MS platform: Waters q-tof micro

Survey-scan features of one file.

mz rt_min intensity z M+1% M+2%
880.775 7.87 3.0e3 - - -
999.766 7.88 1.6e3 - - -
983.793 7.88 1.9e3 - - -
1017.859 7.89 3.1e3 - - -
825.689 7.89 1.4e3 - - -
998.766 7.89 3.5e3 - - -
993.858 7.89 2.5e3 - - -
796.746 7.89 2.3e3 - - -
1028.872 7.89 1.4e3 1 86 -
949.813 7.89 1.7e3 - - -
1038.867 7.89 1.6e3 - - -
981.855 7.89 1.4e3 - - -
917.753 7.90 2.9e3 - - -
813.693 7.90 2.1e3 - - -
367.336 7.90 1.7e3 - - -
868.693 7.90 1.5e3 1 79 -
825.702 7.90 1.8e3 - - -
907.715 7.90 3.5e3 - - -
737.558 7.91 2.2e3 1 45 -
1077.924 7.91 1.7e3 1 91 -
891.742 7.91 3.6e3 1 71 -
907.724 7.91 3.2e3 1 55 -
906.750 7.91 3.0e3 - - -
918.775 7.91 1.7e3 - - -
854.752 7.91 1.7e3 - - -
716.634 7.91 7.3e3 1 48 15
721.589 7.91 3.1e3 1 56 -
604.540 7.91 2.1e3 - - -
881.692 7.91 1.7e3 - - -
806.759 7.91 1.6e3 - - -
186.222 7.91 1.6e3 - - -
893.703 7.92 1.0e4 - - -
957.768 7.92 3.7e3 - - -
717.635 7.92 3.4e3 1 31 -
961.826 7.92 1.6e3 - - -
943.770 7.92 2.4e3 - - -
1023.776 7.92 3.1e3 1 72 -
907.784 7.92 2.0e3 - - -
1007.814 7.93 5.6e3 1 57 24
1018.862 7.93 2.5e3 - - -
1044.881 7.93 1.6e3 1 53 -
907.705 7.93 1.5e3 - - -
997.761 7.93 4.7e3 - - -
974.813 7.93 2.3e3 - - -
1030.873 7.93 2.3e3 - - -
981.790 7.94 6.2e3 1 72 -
722.513 7.94 1.6e3 - - -
1051.915 7.95 3.0e3 1 57 -
969.805 7.95 1.7e3 1 69 -
959.736 7.95 1.4e3 1 78 -
932.811 7.96 2.6e3 - - -
933.727 7.96 2.1e3 - - -
983.798 7.96 1.5e3 - - -
882.783 7.96 4.9e3 1 56 22
933.740 7.96 2.5e3 1 29 -
918.756 7.96 1.9e3 - - -
960.821 7.96 1.7e3 - - -
1025.870 7.96 1.7e3 - - -
969.797 7.96 1.6e3 - - -
692.636 7.97 1.5e3 - - -
575.504 7.98 3.7e3 1 41 -
964.833 7.98 5.4e3 - - -
577.519 7.98 5.4e3 1 43 -
1028.866 7.98 4.3e3 1 74 -
865.787 7.98 4.3e3 - - -
931.855 7.98 1.7e3 - - -
973.744 7.98 1.4e3 - - -
671.575 7.98 2.3e3 1 51 -
908.815 7.98 2.0e3 - - -
549.489 7.99 4.2e3 - - -
943.834 7.99 3.8e3 - - -
666.614 7.99 3.3e3 1 48 29
664.458 7.99 3.3e3 - - -
908.790 7.99 3.3e3 - - -
856.765 7.99 3.3e3 - - -
523.474 7.99 2.7e3 1 41 -
666.620 7.99 3.7e3 1 44 27
1024.868 8.00 2.8e3 1 95 -
938.819 8.00 1.0e4 - - -
852.787 8.00 4.6e3 - - -
909.804 8.00 1.5e3 1 69 -
817.670 8.00 5.0e3 1 59 30
998.855 8.00 5.0e3 1 65 26
918.821 8.00 1.7e3 - - -
882.770 8.01 4.2e3 - - -
898.711 8.01 1.7e3 - - -
856.740 8.01 2.5e3 - - -
944.780 8.01 1.5e3 - - -
551.499 8.02 1.9e3 1 47 -
692.634 8.03 8.5e3 1 52 -
990.846 8.03 2.8e3 - - -
991.846 8.03 5.7e3 - - -
908.800 8.03 2.7e3 - - -
997.759 8.03 1.8e3 - - -
697.588 8.03 2.7e3 1 44 15
934.819 8.03 2.5e3 1 57 -
984.821 8.03 2.1e3 - - -
944.818 8.03 1.6e3 - - -
955.769 8.04 7.0e3 - - -
971.746 8.04 4.5e3 1 74 -
970.890 8.04 1.9e3 - - -
326.378 8.04 1.5e3 - - -
575.499 8.04 1.5e3 - - -
970.855 8.05 7.0e3 1 59 22
929.750 8.05 5.2e3 1 89 -
996.869 8.05 2.4e3 - - -
930.750 8.06 2.8e3 - - -
945.733 8.06 4.5e3 1 57 -
797.751 8.06 2.0e3 - - -
911.739 8.06 2.2e3 - - -
1065.904 8.06 1.9e3 - - -
993.861 8.07 1.1e4 1 69 30
723.606 8.07 8.0e3 1 56 -
739.581 8.07 2.9e3 1 64 -
507.477 8.07 2.9e3 - - -
961.833 8.07 2.5e3 - - -
801.681 8.07 1.6e3 1 61 -
832.773 8.08 2.0e3 - - -
839.779 8.08 1.5e3 - - -
811.757 8.08 7.8e3 1 31 -
956.854 8.08 5.7e3 - - -
780.745 8.08 4.7e3 1 59 -
960.829 8.08 3.8e3 - - -
815.718 8.08 3.5e3 - - -
982.870 8.08 3.4e3 - - -
1064.897 8.08 3.1e3 - - -
806.769 8.08 2.0e3 - - -
785.701 8.09 3.3e3 - - -
831.683 8.09 1.5e3 - - -
1000.776 8.09 2.7e3 - - -
939.812 8.09 2.5e3 - - -
944.836 8.09 2.3e3 - - -
918.843 8.09 1.7e3 1 32 -
990.850 8.09 1.5e3 - - -
759.685 8.09 3.2e3 1 52 -
950.755 8.09 2.2e3 1 28 -
882.785 8.09 2.0e3 - - -
991.854 8.09 1.8e3 - - -
806.755 8.09 1.8e3 - - -
535.509 8.09 1.4e3 - - -
763.717 8.09 1.4e3 1 49 -
904.822 8.10 7.3e3 - - -
481.462 8.10 6.5e3 1 30 -
754.731 8.10 3.0e3 - - -
909.802 8.10 3.0e3 - - -
885.718 8.10 2.4e3 - - -
807.759 8.10 1.8e3 - - -
697.584 8.10 1.7e3 1 50 -
913.791 8.10 2.1e3 - - -
897.716 8.10 1.6e3 - - -
1007.874 8.10 2.3e3 - - -
737.708 8.10 1.5e3 - - -
883.719 8.11 8.7e3 1 59 -
893.760 8.11 8.7e3 1 74 -
983.806 8.11 7.4e3 1 76 35
999.778 8.11 4.9e3 - - -
934.808 8.11 4.5e3 - - -
918.834 8.11 1.6e3 - - -
744.667 8.12 1.0e4 1 45 15
857.700 8.12 5.9e3 - - -
909.733 8.12 5.9e3 1 61 -
1006.873 8.12 4.2e3 - - -
1019.878 8.12 3.5e3 1 82 -
765.595 8.12 2.0e3 1 73 -
1001.794 8.12 1.8e3 - - -
974.767 8.13 9.8e3 - - -
909.808 8.13 7.0e3 - - -
869.751 8.13 2.6e3 - - -
949.833 8.13 2.4e3 - - -
1065.898 8.13 1.7e3 - - -
1025.775 8.13 1.5e3 - - -
750.625 8.13 1.5e3 - - -
1035.838 8.13 1.5e3 - - -
913.764 8.13 4.9e3 - - -
950.826 8.13 2.4e3 1 48 -
831.683 8.13 2.3e3 - - -
1034.847 8.13 2.3e3 1 82 -
770.684 8.13 2.2e3 - - -
929.729 8.13 1.9e3 - - -
815.708 8.14 3.5e3 1 65 -
881.749 8.14 1.8e3 - - -
852.807 8.14 1.5e3 - - -
929.740 8.14 3.2e3 1 53 -
1001.780 8.14 2.0e3 - - -
976.757 8.14 1.6e3 - - -
1004.865 8.14 1.0e4 - - -
975.768 8.14 4.3e3 - - -
961.771 8.14 2.9e3 - - -
903.724 8.14 2.7e3 1 58 -
1026.793 8.14 1.9e3 1 56 -
934.777 8.14 1.4e3 - - -
883.795 8.15 5.9e3 - - -
721.508 8.15 3.2e3 - - -
1032.885 8.15 2.0e3 - - -
961.817 8.15 1.9e3 - - -
946.796 8.15 2.5e3 - - -
882.790 8.16 8.4e3 - - -
1005.868 8.16 7.6e3 - - -
1009.813 8.16 3.0e3 1 89 -
887.745 8.16 4.0e3 - - -
